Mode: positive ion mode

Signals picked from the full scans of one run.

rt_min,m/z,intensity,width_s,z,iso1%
17.12,313.231,2.8e1,6,-,-
17.12,754.711,2.7e1,5,-,-
17.12,484.476,2.7e1,4,-,-
17.12,513.526,1.7e1,3,-,-
17.13,675.642,5.7e1,4,-,-
17.13,522.491,5.3e1,8,-,-
17.13,496.482,5.1e1,4,-,-
17.13,583.595,3.9e1,7,-,-
17.13,441.287,3.5e1,4,-,-
17.13,504.448,2.4e1,16,-,-
17.13,304.977,1.3e1,7,-,-
17.14,549.513,4.7e1,8,-,-
17.14,687.650,4.0e1,7,-,-
17.14,544.474,3.3e1,7,-,-
17.14,445.310,3.3e1,7,-,-
17.15,357.260,4.1e1,17,-,-
17.15,520.483,3.8e1,4,-,-
17.15,535.484,3.7e1,3,-,-
17.15,762.729,3.6e1,4,-,-
17.15,511.497,3.4e1,10,-,-
17.15,371.275,2.6e1,6,-,-
17.15,466.405,1.9e1,4,-,-
17.15,149.023,1.6e1,7,-,-
17.16,510.495,5.4e1,7,-,-
17.16,534.487,5.2e1,4,-,-
17.16,730.687,5.1e1,9,-,-
17.16,401.281,4.6e1,12,-,-
17.16,464.396,2.2e1,4,-,-
17.16,261.137,1.5e1,4,-,-
17.17,642.587,5.8e1,6,-,-
17.17,406.324,3.8e1,6,-,-
17.17,569.586,3.5e1,4,-,-
17.17,102.089,2.7e1,10,-,-
17.17,505.434,2.5e1,10,-,-
17.17,527.409,1.6e1,4,-,-
17.17,559.483,4.2e1,12,-,-
17.17,102.128,4.1e1,33,-,-
17.17,542.560,4.0e1,4,-,-
17.17,520.476,3.8e1,4,-,-
17.17,508.469,3.5e1,4,-,-
17.17,742.721,3.0e1,5,-,-
17.17,498.491,2.7e1,4,-,-
17.17,129.985,2.6e1,7,-,-
17.17,528.405,2.1e1,4,-,-
17.18,701.404,4.6e1,5,-,-
17.18,626.648,2.7e1,4,-,-
17.18,265.962,2.2e1,7,-,-
17.18,753.111,1.8e1,4,-,-
17.19,595.576,6.3e1,3,-,-
17.19,681.485,5.0e1,4,-,-
17.19,696.677,4.5e1,4,-,-
17.19,701.413,4.5e1,5,-,-
17.19,569.571,3.8e1,7,-,-
17.19,685.637,3.4e1,6,-,-
17.19,487.372,3.3e1,4,-,-
17.19,733.509,3.1e1,3,-,-
17.20,614.533,6.1e1,6,-,-
17.20,574.519,5.8e1,11,-,-
17.20,656.602,5.7e1,7,-,-
17.20,523.500,3.4e1,7,-,-
17.20,707.495,3.3e1,6,-,-
17.20,380.337,2.0e1,6,-,-
17.20,1347.853,1.6e1,3,-,-
17.21,641.563,4.7e1,7,-,-
17.21,521.474,4.0e1,11,-,-
17.21,717.672,3.8e1,6,-,-
17.21,771.718,1.3e1,5,-,-
17.22,399.314,5.4e1,7,-,-
17.22,665.658,4.0e1,3,-,-
17.22,597.494,2.6e1,5,-,-
17.22,745.665,2.3e1,4,-,-
17.22,600.540,6.2e1,7,-,-
17.22,589.536,5.7e1,12,-,-
17.22,728.649,5.5e1,4,-,-
17.22,673.617,5.2e1,5,-,-
17.22,716.686,5.1e1,6,-,-
17.22,557.466,3.1e1,3,-,-
17.22,313.237,2.5e1,3,-,-
17.22,530.469,2.0e1,5,-,-
17.23,419.317,4.5e1,16,-,-
17.23,103.957,3.4e1,17,-,-
17.23,784.723,2.6e1,5,-,-
17.23,514.525,2.6e1,6,-,-
17.23,424.361,2.2e1,4,-,-
17.23,355.277,2.0e1,4,-,-
17.23,449.376,1.5e1,5,-,-
17.23,105.953,1.4e1,3,-,-
17.24,643.585,5.5e1,14,-,-
17.24,599.519,5.4e1,4,-,-
17.24,625.635,4.1e1,6,-,-
17.24,655.598,3.5e1,5,-,-
17.24,542.540,3.3e1,5,-,-
17.24,685.198,2.6e1,5,-,-
17.25,586.518,5.7e1,16,-,-
17.25,487.357,5.0e1,6,-,-
17.25,534.492,4.5e1,4,-,-
17.25,724.677,4.3e1,3,-,-
17.25,520.485,3.9e1,3,-,-
17.25,406.330,2.7e1,4,-,-
17.25,767.711,2.1e1,4,-,-
17.25,158.964,2.0e1,5,-,-
17.25,476.422,1.4e1,4,-,-
17.26,548.502,6.5e1,7,-,-
17.26,537.508,5.9e1,10,-,-
17.26,526.536,5.0e1,3,-,-
17.26,679.674,4.9e1,8,-,-
17.26,762.725,3.4e1,4,-,-
17.26,429.320,3.4e1,4,-,-
17.26,497.476,2.7e1,13,-,-
17.26,335.278,1.4e1,5,-,-
17.27,522.492,5.7e1,16,-,-
17.27,657.597,5.6e1,11,-,-
17.27,561.508,4.5e1,4,-,-
17.27,611.628,4.5e1,4,-,-
17.27,671.615,4.5e1,6,-,-
17.27,539.524,4.4e1,5,-,-
17.27,736.705,3.7e1,4,-,-
17.27,519.446,2.8e1,8,-,-
17.27,518.455,2.7e1,7,-,-
17.27,556.446,2.5e1,4,-,-
17.27,491.419,2.5e1,5,-,-
17.27,747.741,2.5e1,4,-,-
17.27,136.021,1.5e1,7,-,-
17.28,615.544,5.8e1,6,-,-
17.28,673.627,5.5e1,12,-,-
17.28,739.691,1.9e1,3,-,-
17.28,698.225,1.8e1,6,-,-
17.28,331.206,1.6e1,7,-,-
17.28,663.644,6.4e1,9,-,-
17.28,627.559,5.6e1,8,-,-
17.28,601.532,5.6e1,12,-,-
17.28,691.677,4.6e1,5,-,-
17.28,573.512,4.2e1,4,-,-
17.28,521.465,4.1e1,6,-,-
17.28,736.526,2.9e1,4,-,-
17.28,684.202,2.3e1,5,-,-
17.28,466.414,2.3e1,6,-,-
17.29,588.540,6.4e1,18,-,-
17.29,549.509,5.6e1,30,-,-
17.29,587.513,5.2e1,18,-,-
17.29,665.666,5.0e1,5,-,-
17.29,732.706,4.7e1,5,-,-
17.29,730.698,3.4e1,5,-,-
17.29,745.686,3.1e1,5,-,-
17.29,477.404,2.0e1,6,-,-
17.30,686.637,5.9e1,3,-,-
17.30,710.660,5.0e1,7,-,-
17.30,749.708,2.9e1,8,-,-
17.30,526.410,2.5e1,4,-,-
17.30,713.653,2.5e1,3,-,-
17.30,505.443,2.3e1,4,-,-
17.30,415.288,2.3e1,7,-,-
17.30,575.395,2.1e1,4,-,-
17.30,365.893,1.0e1,7,-,-
17.31,581.565,6.5e1,14,-,-
17.31,591.544,6.2e1,3,-,-
17.31,677.656,5.6e1,4,-,-
17.31,708.669,5.1e1,4,-,-
17.31,547.494,4.8e1,6,-,-
17.31,406.323,3.3e1,4,-,-
17.31,733.690,3.1e1,3,-,-
17.31,509.471,2.7e1,4,-,-
17.31,488.407,1.5e1,4,-,-
17.32,640.584,6.3e1,5,-,-
17.32,702.677,5.6e1,4,-,-
17.32,696.661,5.2e1,5,-,-
17.32,357.258,5.0e1,5,-,-
17.32,498.496,3.7e1,5,-,-
17.32,217.103,3.2e1,19,-,-
17.32,507.454,3.1e1,5,-,-
17.32,147.932,1.7e1,5,-,-
17.33,628.569,6.1e1,7,-,-
17.33,697.631,4.3e1,5,-,-
17.33,736.541,2.7e1,4,-,-
17.33,495.461,1.9e1,4,-,-
17.33,563.519,6.3e1,3,-,-
17.33,645.586,5.8e1,6,-,-
17.33,601.525,5.7e1,5,-,-
17.33,724.670,4.8e1,3,-,-
17.33,443.327,4.0e1,8,-,-
17.33,487.365,3.7e1,10,-,-
17.33,571.476,3.2e1,11,-,-
17.33,129.987,3.1e1,20,-,-
17.33,754.693,2.9e1,5,-,-
17.33,692.509,2.2e1,7,-,-
17.33,436.366,2.1e1,5,-,-
17.33,798.691,2.0e1,6,-,-
17.33,875.698,1.5e1,4,-,-
17.34,654.606,6.0e1,8,-,-
17.34,689.656,5.4e1,5,-,-
17.34,587.524,5.2e1,8,-,-
17.34,655.580,5.0e1,10,-,-
17.34,716.691,4.6e1,3,-,-
17.34,525.505,4.1e1,15,-,-
17.34,613.621,2.0e1,4,-,-
17.35,560.515,6.4e1,9,-,-
17.35,601.537,6.3e1,4,-,-
17.35,493.439,2.5e1,5,-,-
17.35,481.447,2.0e1,4,-,-
17.36,687.627,5.6e1,8,-,-
